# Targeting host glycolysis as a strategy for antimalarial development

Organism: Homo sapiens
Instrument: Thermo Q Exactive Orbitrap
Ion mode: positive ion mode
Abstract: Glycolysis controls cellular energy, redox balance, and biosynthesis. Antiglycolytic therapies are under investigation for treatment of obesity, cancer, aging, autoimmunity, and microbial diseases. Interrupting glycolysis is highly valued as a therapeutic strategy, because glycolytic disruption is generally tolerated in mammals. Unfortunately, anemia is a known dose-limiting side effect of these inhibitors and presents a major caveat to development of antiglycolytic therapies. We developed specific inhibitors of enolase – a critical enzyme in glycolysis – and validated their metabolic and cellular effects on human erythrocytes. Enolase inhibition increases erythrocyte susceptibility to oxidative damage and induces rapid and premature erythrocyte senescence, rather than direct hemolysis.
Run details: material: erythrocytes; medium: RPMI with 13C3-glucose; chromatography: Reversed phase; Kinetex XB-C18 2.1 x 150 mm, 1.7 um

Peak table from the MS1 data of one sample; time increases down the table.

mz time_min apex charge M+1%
129.054 0.71 7.3e4 - -
119.090 0.71 6.7e4 - -
105.070 0.71 4.7e4 - -
87.064 0.72 5.1e4 - -
126.092 0.72 4.9e4 - -
197.190 0.72 4.0e4 - -
222.113 0.73 8.0e4 - -
163.148 0.73 7.8e4 - -
116.967 0.73 7.5e4 - -
377.263 0.73 7.1e4 - -
165.128 0.73 6.6e4 - -
308.091 0.73 6.5e4 - -
392.288 0.73 5.7e4 - -
163.050 0.73 5.6e4 - -
141.055 0.73 5.6e4 - -
133.086 0.73 5.0e4 - -
117.074 0.73 4.8e4 - -
81.054 0.73 4.7e4 - -
159.962 0.73 4.6e4 - -
191.107 0.73 4.3e4 - -
186.076 0.73 4.0e4 - -
371.316 0.74 5.8e4 - -
173.117 0.74 5.4e4 - -
150.055 0.74 4.5e4 - -
127.123 0.75 6.3e4 - -
99.092 0.75 5.5e4 - -
218.984 0.75 5.0e4 - -
179.143 0.75 4.7e4 - -
154.061 0.75 4.5e4 - -
137.071 0.76 6.5e4 - -
286.958 0.76 5.6e4 - -
175.075 0.76 5.2e4 - -
191.082 0.76 4.4e4 - -
155.118 0.76 4.4e4 - -
217.954 0.76 4.4e4 - -
85.041 0.76 4.3e4 - -
79.025 0.77 2.7e5 - -
77.071 0.77 4.8e4 - -
156.066 0.78 5.0e4 - -
79.029 0.78 4.8e4 - -
251.164 0.80 4.7e4 - -
79.027 0.81 9.5e4 - -
105.070 0.81 4.6e4 - -
134.060 0.81 4.3e4 - -
74.063 0.82 8.1e4 - -
131.123 0.82 6.2e4 - -
155.933 0.82 4.3e4 - -
205.097 0.83 1.8e5 - -
228.232 0.84 4.8e4 - -
126.078 0.84 4.7e4 - -
180.066 0.84 4.7e4 - -
100.113 0.86 5.7e4 - -
140.115 0.86 4.1e4 - -
83.038 0.90 3.3e5 - -
101.108 0.90 7.2e4 - -
152.983 0.91 2.1e5 - -
154.980 0.91 1.5e5 - -
202.980 0.91 7.1e4 - -
179.991 0.92 3.3e5 - -
292.995 0.92 2.9e5 - -
203.007 0.92 2.1e5 - -
207.986 0.92 2.0e5 - -
184.970 0.92 1.7e5 - -
294.992 0.92 1.5e5 - -
153.017 0.92 1.1e5 - -
227.945 0.92 1.0e5 - -
74.059 0.92 8.4e4 - -
182.033 0.93 3.1e5 - -
94.975 0.93 2.4e5 - -
216.979 0.93 2.3e5 - -
193.159 0.93 2.2e5 - -
101.978 0.93 1.6e5 - -
239.237 0.93 1.5e5 - -
184.030 0.93 1.5e5 - -
252.884 0.93 1.4e5 - -
198.926 0.93 1.3e5 - -
112.986 0.93 1.2e5 - -
231.211 0.93 1.2e5 - -
236.926 0.93 1.1e5 - -
121.985 0.93 1.1e5 - -
225.937 0.93 1.1e5 - -
200.923 0.93 1.1e5 - -
175.148 0.93 1.1e5 - -
254.881 0.93 1.0e5 - -
229.216 0.93 9.7e4 - -
96.972 0.93 9.0e4 - -
108.081 0.93 8.4e4 - -
76.965 0.93 7.9e4 - -
207.159 0.93 7.6e4 - -
209.190 0.93 6.8e4 - -
223.169 0.93 6.5e4 - -
221.942 0.94 3.4e5 1 21
99.981 0.94 3.0e5 - -
244.958 0.94 2.8e5 - -
246.955 0.94 2.3e5 - -
112.539 0.94 1.8e5 - -
157.939 0.94 1.5e5 - -
159.936 0.94 1.1e5 - -
297.083 0.94 8.0e4 - -
97.512 0.94 7.3e4 - -
233.968 0.95 2.4e5 - -
145.035 0.95 1.8e5 - -
203.077 0.95 1.7e5 - -
251.829 0.95 1.6e5 - -
191.043 0.95 1.5e5 - -
142.035 0.95 1.4e5 - -
170.855 0.95 1.3e5 - -
137.012 0.95 1.1e5 - -
163.045 0.95 1.1e5 - -
91.046 0.95 9.4e4 - -
84.961 0.96 3.4e5 - -
132.998 0.96 2.9e5 - -
82.946 0.96 2.5e5 - -
168.445 0.96 2.3e5 - -
252.163 0.96 2.3e5 - -
254.987 0.96 2.0e5 - -
77.009 0.96 1.8e5 - -
208.955 0.96 1.6e5 - -
146.996 0.96 1.4e5 - -
68.983 0.96 1.3e5 - -
84.038 0.96 1.3e5 - -
98.551 0.96 1.3e5 - -
210.952 0.96 1.1e5 - -
136.076 0.96 1.1e5 - -
273.168 0.96 1.1e5 - -
256.984 0.96 1.1e5 - -
180.904 0.96 1.1e5 - -
159.149 0.96 1.0e5 - -
117.074 0.96 9.1e4 - -
213.146 0.98 2.8e5 - -
85.089 0.98 1.8e5 - -
74.532 0.98 1.6e5 - -
213.110 0.98 1.2e5 - -
71.532 0.98 1.2e5 - -
174.025 0.98 1.0e5 - -
71.530 0.99 3.3e5 - -
156.014 0.99 2.9e5 - -
97.992 0.99 2.9e5 - -
245.234 0.99 2.8e5 - -
169.046 0.99 2.8e5 - -
188.023 0.99 2.7e5 - -
218.984 0.99 2.7e5 - -
81.521 0.99 2.5e5 - -
238.842 0.99 2.2e5 - -
123.595 0.99 2.1e5 - -
89.524 0.99 2.1e5 - -
80.035 0.99 2.0e5 - -
164.067 0.99 1.9e5 - -
93.603 0.99 1.6e5 - -
74.033 0.99 1.5e5 - -
310.837 0.99 1.5e5 - -
240.839 0.99 1.5e5 - -
196.878 0.99 1.2e5 - -
192.062 0.99 1.1e5 - -
223.989 0.99 1.1e5 - -
265.016 0.99 1.1e5 - -
217.047 0.99 1.1e5 - -
222.868 0.99 9.3e4 - -
74.034 0.99 8.9e4 - -
256.813 1.00 2.8e5 - -
278.889 1.00 2.2e5 - -
294.863 1.00 2.1e5 - -
185.115 1.00 1.8e5 - -
497.128 1.00 1.5e5 - -
103.000 1.00 1.4e5 - -
346.877 1.00 1.4e5 - -
204.221 1.00 1.4e5 - -
262.915 1.00 1.4e5 - -
280.887 1.00 1.3e5 - -
223.054 1.00 1.1e5 - -
296.861 1.00 1.1e5 - -
229.155 1.00 8.6e4 - -
233.151 1.00 8.3e4 - -
216.923 1.01 2.5e5 - -
201.072 1.01 1.5e5 - -
362.851 1.01 1.5e5 - -
430.839 1.01 1.4e5 - -
268.960 1.01 1.3e5 - -
318.938 1.01 1.2e5 - -
414.865 1.01 9.6e4 - -
116.891 1.02 3.0e5 - -
229.141 1.02 2.3e5 - -
96.043 1.02 1.8e5 - -
187.073 1.02 1.7e5 - -
220.930 1.02 1.6e5 - -
446.813 1.02 1.3e5 - -
193.063 1.02 1.3e5 - -
174.061 1.02 1.2e5 - -
458.779 1.02 1.1e5 - -
249.125 1.02 1.0e5 - -
334.911 1.02 9.8e4 - -
514.801 1.02 9.8e4 - -
460.776 1.02 9.7e4 - -
390.791 1.02 9.6e4 - -
207.078 1.03 2.5e5 - -
129.053 1.03 1.7e5 - -
319.113 1.03 1.1e5 - -
498.826 1.03 8.8e4 - -
406.765 1.03 8.3e4 - -
218.920 1.03 8.0e4 - -
356.906 1.04 3.1e5 - -
245.115 1.04 2.8e5 - -
424.893 1.04 2.3e5 - -
524.830 1.04 2.0e5 - -
340.932 1.04 1.3e5 - -
238.903 1.04 1.2e5 - -
576.843 1.04 1.2e5 - -
458.839 1.04 1.1e5 - -
476.749 1.04 1.1e5 - -
492.881 1.04 1.0e5 - -
374.877 1.04 1.0e5 - -
285.147 1.04 9.7e4 - -
318.855 1.04 9.1e4 - -
135.003 1.04 8.3e4 - -
694.687 1.04 7.7e4 - -
388.854 1.05 3.0e5 - -
245.079 1.05 2.9e5 - -
368.872 1.05 2.1e5 - -
472.816 1.05 2.0e5 - -
436.859 1.05 1.9e5 - -
508.855 1.05 1.9e5 - -
167.079 1.05 1.5e5 - -
592.817 1.05 1.5e5 - -
336.844 1.05 1.5e5 - -
540.805 1.05 1.4e5 - -
302.145 1.05 1.4e5 - -
676.779 1.05 1.1e5 - -
370.869 1.05 9.2e4 - -
390.851 1.05 8.8e4 - -
268.840 1.06 3.4e5 - -
704.717 1.06 3.3e5 - -
604.782 1.06 3.2e5 - -
772.704 1.06 3.0e5 - -
520.821 1.06 2.6e5 - -
229.120 1.06 2.5e5 - -
538.792 1.06 2.5e5 - -
788.678 1.06 2.5e5 - -
774.702 1.06 2.5e5 - -
756.730 1.06 2.4e5 - -
332.832 1.06 2.4e5 - -
386.843 1.06 2.3e5 - -
622.753 1.06 2.3e5 - -
454.830 1.06 2.2e5 - -
690.741 1.06 2.2e5 - -
722.689 1.06 2.1e5 - -
169.095 1.06 2.1e5 - -
856.665 1.06 2.0e5 - -
316.858 1.06 1.7e5 - -
166.951 1.06 1.7e5 - -
606.779 1.06 1.7e5 - -
516.729 1.06 1.6e5 - -
588.808 1.06 1.6e5 - -
740.756 1.06 1.6e5 - -
804.652 1.06 1.5e5 - -
764.670 1.06 1.5e5 - -
608.792 1.06 1.4e5 - -
106.027 1.06 1.4e5 - -
150.977 1.06 1.4e5 - -
806.650 1.06 1.3e5 - -
518.726 1.06 1.3e5 - -
736.665 1.06 1.3e5 - -
674.767 1.06 1.2e5 - -
826.716 1.06 1.2e5 - -
294.939 1.06 1.2e5 - -
191.915 1.06 1.2e5 - -
660.804 1.06 1.2e5 - -
334.829 1.06 1.2e5 - -
412.971 1.06 1.2e5 - -
832.657 1.06 1.2e5 - -
252.866 1.06 1.2e5 - -
656.795 1.06 1.1e5 - -
522.818 1.06 1.1e5 - -
298.187 1.06 9.5e4 - -
696.685 1.06 9.2e4 - -
152.047 1.06 8.9e4 - -
488.776 1.06 8.5e4 - -
688.743 1.08 3.4e5 - -
502.752 1.08 3.2e5 - -
554.766 1.08 3.1e5 - -
720.691 1.08 2.8e5 - -
329.010 1.08 2.8e5 - -
638.727 1.08 2.8e5 - -
432.767 1.08 2.6e5 - -
652.704 1.08 2.5e5 - -
790.677 1.08 2.2e5 - -
672.769 1.08 2.1e5 - -
666.824 1.08 2.1e5 - -
706.715 1.08 2.1e5 - -
362.926 1.08 2.0e5 - -
840.691 1.08 1.9e5 - -
584.716 1.08 1.9e5 - -
434.765 1.08 1.8e5 - -
654.701 1.08 1.8e5 - -
748.694 1.08 1.7e5 - -
824.717 1.08 1.6e5 - -
582.863 1.08 1.6e5 - -
858.664 1.08 1.5e5 - -
348.806 1.08 1.5e5 - -
758.728 1.08 1.4e5 - -
200.041 1.08 1.4e5 - -
430.914 1.08 1.4e5 - -
586.714 1.08 1.4e5 - -
830.657 1.08 1.4e5 - -
261.023 1.08 1.3e5 - -
842.690 1.08 1.3e5 - -
762.672 1.08 1.3e5 - -
201.089 1.08 1.2e5 - -
276.996 1.08 1.2e5 - -
872.639 1.08 1.1e5 - -
496.933 1.08 1.1e5 - -
282.816 1.09 3.2e5 - -
866.694 1.09 3.1e5 - -
548.821 1.09 3.0e5 - -
850.720 1.09 2.9e5 - -
814.681 1.09 2.9e5 - -
716.744 1.09 2.8e5 - -
664.731 1.09 2.8e5 - -
570.740 1.09 2.8e5 - -
514.875 1.09 2.7e5 - -
750.785 1.09 2.6e5 - -
528.756 1.09 2.4e5 - -
278.869 1.09 2.4e5 - -
834.746 1.09 2.4e5 - -
596.743 1.09 2.3e5 - -
678.707 1.09 2.2e5 - -
800.706 1.09 2.2e5 - -
784.732 1.09 2.1e5 - -
360.958 1.09 2.1e5 - -
882.669 1.09 2.1e5 - -
816.681 1.09 1.9e5 - -
616.809 1.09 1.8e5 - -
294.844 1.09 1.8e5 - -
818.772 1.09 1.6e5 - -
768.758 1.09 1.5e5 - -
868.693 1.09 1.5e5 - -
680.707 1.09 1.5e5 - -
219.083 1.09 1.4e5 - -
374.808 1.09 1.3e5 - -
734.811 1.09 1.2e5 - -
532.848 1.09 1.2e5 - -
79.991 1.09 1.1e5 - -
746.695 1.10 3.1e5 - -
328.885 1.10 2.8e5 - -
223.025 1.10 2.6e5 - -
251.031 1.10 2.4e5 - -
231.989 1.10 2.2e5 - -
700.770 1.10 2.1e5 - -
126.921 1.10 2.1e5 - -
458.769 1.10 1.8e5 - -
176.936 1.10 1.6e5 - -
249.052 1.11 2.6e5 - -
227.116 1.11 2.0e5 - -
138.032 1.11 1.7e5 - -
171.053 1.12 3.2e5 - -
357.002 1.12 3.1e5 - -
484.939 1.12 2.8e5 - -
197.101 1.12 2.8e5 - -
437.016 1.12 2.8e5 - -
374.973 1.12 2.6e5 - -
388.950 1.12 2.5e5 - -
237.146 1.12 2.3e5 - -
442.961 1.12 2.0e5 - -
358.999 1.12 1.9e5 - -
255.063 1.12 1.9e5 - -
194.033 1.12 1.7e5 - -
188.052 1.12 1.6e5 - -
429.240 1.12 1.5e5 - -
325.177 1.13 3.0e5 - -
153.100 1.13 2.3e5 - -
178.059 1.13 2.2e5 - -
122.072 1.13 1.7e5 - -
226.105 1.14 2.5e5 - -
253.120 1.14 2.4e5 - -
173.079 1.14 2.2e5 - -
237.091 1.16 3.0e5 - -
70.014 1.16 2.9e5 - -
457.169 1.16 2.9e5 - -
100.511 1.16 2.4e5 - -
309.129 1.17 2.8e5 - -
85.077 1.17 2.8e5 - -
255.102 1.17 2.5e5 - -
141.066 1.17 2.4e5 - -
123.117 1.17 2.1e5 - -
535.120 1.17 2.0e5 - -
97.040 1.17 1.8e5 - -
127.087 1.18 3.4e5 - -
89.060 1.18 3.3e5 - -
113.060 1.18 3.0e5 - -
229.062 1.18 2.8e5 - -
124.040 1.18 2.8e5 - -
235.206 1.18 2.8e5 - -
85.066 1.18 2.7e5 - -
87.092 1.18 2.7e5 - -
216.064 1.18 2.6e5 - -
95.086 1.18 2.5e5 - -
115.051 1.18 2.5e5 - -
99.081 1.18 2.5e5 - -
95.017 1.18 2.3e5 - -
161.092 1.18 2.2e5 - -
141.091 1.18 2.1e5 - -
